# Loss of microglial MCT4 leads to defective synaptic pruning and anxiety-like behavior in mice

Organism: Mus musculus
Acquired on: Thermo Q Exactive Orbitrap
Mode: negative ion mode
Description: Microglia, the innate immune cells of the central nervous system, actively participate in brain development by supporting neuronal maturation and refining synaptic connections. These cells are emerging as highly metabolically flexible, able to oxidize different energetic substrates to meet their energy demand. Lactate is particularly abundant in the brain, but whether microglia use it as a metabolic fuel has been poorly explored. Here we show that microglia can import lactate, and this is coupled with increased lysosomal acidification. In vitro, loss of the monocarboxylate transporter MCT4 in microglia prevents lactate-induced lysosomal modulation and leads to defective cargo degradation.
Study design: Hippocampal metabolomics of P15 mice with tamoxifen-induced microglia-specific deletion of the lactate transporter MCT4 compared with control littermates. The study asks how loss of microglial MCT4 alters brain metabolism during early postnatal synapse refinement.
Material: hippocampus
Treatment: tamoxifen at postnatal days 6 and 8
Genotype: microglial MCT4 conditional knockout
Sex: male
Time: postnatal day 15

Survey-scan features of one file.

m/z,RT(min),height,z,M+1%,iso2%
597.367,2.30,7.3e3,-,-,-
539.325,2.30,6.0e3,-,-,-
116.932,2.30,5.6e3,-,-,-
134.058,2.30,5.6e3,-,-,-
509.260,2.30,5.6e3,-,-,-
138.889,2.30,5.5e3,-,-,-
251.105,2.30,5.2e3,-,-,-
160.070,2.30,5.1e3,-,-,-
375.261,2.30,5.1e3,-,-,-
397.254,2.30,5.0e3,-,-,-
224.093,2.30,4.8e3,-,-,-
739.511,2.30,4.5e3,-,-,-
677.448,2.30,4.4e3,-,-,-
171.138,2.30,4.4e3,-,-,-
125.898,2.30,4.3e3,-,-,-
122.071,2.30,4.1e3,-,-,-
215.104,2.30,3.9e3,-,-,-
103.016,2.31,2.0e4,-,-,-
128.011,2.31,1.2e4,-,-,-
154.027,2.31,6.2e3,-,-,-
145.027,2.31,5.8e3,-,-,-
228.088,2.31,5.7e3,-,-,-
207.042,2.31,4.4e3,-,-,-
197.046,2.31,4.0e3,-,-,-
297.047,2.32,7.6e4,-,-,-
389.274,2.32,2.6e4,-,-,-
299.259,2.32,1.4e4,-,-,-
299.044,2.32,1.1e4,-,-,-
297.243,2.33,1.9e4,-,-,-
155.070,2.33,3.5e3,-,-,-
213.015,2.33,3.4e3,-,-,-
617.481,2.34,1.6e4,-,-,-
375.268,2.34,1.2e4,-,-,-
106.036,2.34,1.2e4,-,-,-
177.077,2.34,1.1e4,-,-,-
390.285,2.34,8.5e3,-,-,-
135.055,2.34,6.6e3,-,-,-
256.236,2.34,6.1e3,-,-,-
114.018,2.34,5.1e3,-,-,-
368.218,2.34,5.0e3,-,-,-
439.183,2.34,4.6e3,-,-,-
523.216,2.34,4.1e3,-,-,-
315.145,2.34,3.5e3,-,-,-
425.185,2.35,5.7e4,1,25,9
147.066,2.35,4.2e4,-,-,-
387.293,2.35,3.5e4,1,26,-
389.330,2.35,3.1e4,-,-,-
121.028,2.35,2.8e4,-,-,-
82.028,2.35,2.6e4,-,-,-
449.294,2.35,2.4e4,1,28,-
138.066,2.35,2.4e4,-,-,-
124.006,2.35,2.3e4,-,-,-
361.278,2.35,2.0e4,-,-,-
107.036,2.35,1.6e4,-,-,-
108.055,2.35,1.2e4,-,-,-
180.033,2.35,1.2e4,-,-,-
589.336,2.35,1.1e4,1,42,-
188.093,2.35,9.9e3,-,-,-
525.201,2.35,9.9e3,-,-,-
614.358,2.35,9.9e3,-,-,-
527.253,2.35,8.4e3,-,-,-
367.224,2.35,8.2e3,-,-,-
521.219,2.35,7.1e3,-,-,-
216.088,2.35,7.0e3,-,-,-
390.277,2.35,6.8e3,-,-,-
381.260,2.35,6.2e3,-,-,-
116.933,2.35,5.1e3,-,-,-
93.824,2.35,4.4e3,-,-,-
424.273,2.35,4.3e3,-,-,-
138.018,2.35,3.9e3,-,-,-
97.578,2.35,3.9e3,-,-,-
85.028,2.35,3.5e3,-,-,-
213.076,2.35,3.4e3,-,-,-
470.260,2.35,5.0e4,1,28,-
429.213,2.35,1.4e4,-,-,-
150.888,2.35,1.1e4,-,-,-
118.898,2.35,6.5e3,-,-,-
73.028,2.35,6.4e3,-,-,-
194.905,2.35,5.0e3,-,-,-
99.044,2.35,4.9e3,-,-,-
129.091,2.35,4.7e3,-,-,-
236.095,2.35,4.6e3,-,-,-
221.081,2.35,4.6e3,-,-,-
289.129,2.35,4.5e3,-,-,-
143.106,2.35,4.0e3,-,-,-
169.086,2.35,4.0e3,-,-,-
225.185,2.36,4.9e4,1,13,-
103.016,2.37,7.8e3,-,-,-
769.502,2.38,1.6e4,1,52,-
795.517,2.38,9.5e3,-,-,-
513.236,2.38,4.1e3,-,-,-
598.496,2.38,3.9e3,-,-,-
461.290,2.39,9.9e3,-,-,-
100.998,2.40,5.1e4,-,-,-
239.059,2.40,3.8e4,-,-,-
107.011,2.40,2.4e4,-,-,-
103.016,2.40,2.4e4,-,-,-
524.277,2.40,2.0e4,1,21,-
165.040,2.40,1.9e4,-,-,-
469.291,2.40,9.8e3,-,-,-
91.012,2.40,7.6e3,-,-,-
213.052,2.40,6.0e3,-,-,-
109.998,2.40,5.7e3,-,-,-
100.014,2.40,5.6e3,-,-,-
199.036,2.40,5.4e3,-,-,-
72.992,2.40,5.1e3,-,-,-
248.080,2.40,4.9e3,-,-,-
148.025,2.40,4.8e3,-,-,-
85.003,2.40,4.6e3,-,-,-
174.030,2.40,4.2e3,-,-,-
221.057,2.40,4.0e3,-,-,-
77.013,2.40,3.8e3,-,-,-
105.019,2.40,3.5e3,-,-,-
87.044,2.40,3.4e3,-,-,-
340.202,2.40,3.2e3,-,-,-
115.029,2.40,3.2e3,-,-,-
622.541,2.40,5.6e3,-,-,-
207.042,2.40,3.0e3,-,-,-
121.028,2.41,2.0e4,-,-,-
204.052,2.42,3.0e3,-,-,-
213.185,2.43,3.0e4,-,-,-
148.033,2.43,5.4e3,-,-,-
202.036,2.43,4.2e3,-,-,-
187.025,2.43,4.1e3,-,-,-
156.000,2.43,3.6e3,-,-,-
191.093,2.43,2.9e3,-,-,-
115.075,2.44,4.9e3,-,-,-
129.091,2.44,4.0e3,-,-,-
552.273,2.45,4.4e4,1,33,-
195.042,2.45,4.9e3,-,-,-
437.290,2.46,6.7e4,1,28,-
377.299,2.46,4.1e4,-,-,-
251.201,2.46,3.5e4,-,-,-
423.274,2.46,3.0e4,-,-,-
447.236,2.46,4.6e3,-,-,-
423.221,2.46,2.8e4,-,-,-
378.292,2.46,1.2e4,-,-,-
804.575,2.46,8.1e3,-,-,-
580.360,2.46,6.8e3,-,-,-
745.502,2.46,4.2e3,-,-,-
590.338,2.46,3.9e3,-,-,-
526.202,2.46,3.8e3,-,-,-
776.544,2.46,3.5e3,-,-,-
225.113,2.46,3.3e3,-,-,-
277.217,2.47,6.9e4,1,22,-
171.101,2.47,3.3e4,-,-,-
157.122,2.47,1.6e4,-,-,-
239.201,2.48,3.0e4,-,-,-
119.035,2.48,8.4e3,-,-,-
164.082,2.48,3.6e3,-,-,-
500.278,2.50,2.3e4,1,35,-
157.086,2.50,1.7e4,-,-,-
373.277,2.50,1.1e4,-,-,-
171.138,2.50,6.2e3,-,-,-
158.870,2.50,3.3e3,-,-,-
771.516,2.51,7.5e3,-,-,-
134.864,2.51,3.6e3,-,-,-
289.129,2.51,2.9e3,-,-,-
524.278,2.52,4.4e4,1,35,-
377.290,2.52,4.3e4,-,-,-
790.561,2.52,6.1e3,-,-,-
315.145,2.52,4.5e3,-,-,-
125.059,2.52,4.1e3,-,-,-
451.324,2.52,3.5e3,-,-,-
788.523,2.53,6.8e4,-,-,-
108.019,2.53,5.3e4,-,-,-
528.272,2.53,3.0e4,1,35,-
100.998,2.53,2.7e4,-,-,-
579.357,2.53,1.1e4,-,-,-
119.035,2.53,1.1e4,-,-,-
390.285,2.53,8.8e3,-,-,-
178.061,2.53,8.4e3,-,-,-
347.262,2.53,7.4e3,-,-,-
187.073,2.53,6.3e3,-,-,-
113.034,2.53,5.3e3,-,-,-
105.032,2.53,4.2e3,-,-,-
83.049,2.53,3.9e3,-,-,-
425.267,2.53,3.8e3,-,-,-
129.091,2.53,3.7e3,-,-,-
468.233,2.53,3.4e3,-,-,-
787.511,2.54,6.2e3,-,-,-
374.281,2.54,3.8e3,-,-,-
399.220,2.57,8.7e4,1,22,-
557.496,2.57,6.3e4,1,38,-
711.505,2.57,3.9e4,-,-,-
777.625,2.57,1.8e4,-,-,-
362.282,2.57,5.3e3,-,-,-
125.899,2.57,8.6e3,-,-,-
85.028,2.57,5.9e3,-,-,-
389.253,2.57,5.3e3,-,-,-
213.015,2.57,4.6e3,-,-,-
136.897,2.57,3.7e3,-,-,-
762.508,2.58,6.4e4,1,53,-
724.519,2.58,6.4e3,-,-,-
404.328,2.58,5.6e3,-,-,-
106.016,2.58,5.1e3,-,-,-
91.012,2.58,3.9e3,-,-,-
134.058,2.58,3.7e3,-,-,-
120.043,2.58,3.3e3,-,-,-
789.527,2.59,3.1e4,-,-,-
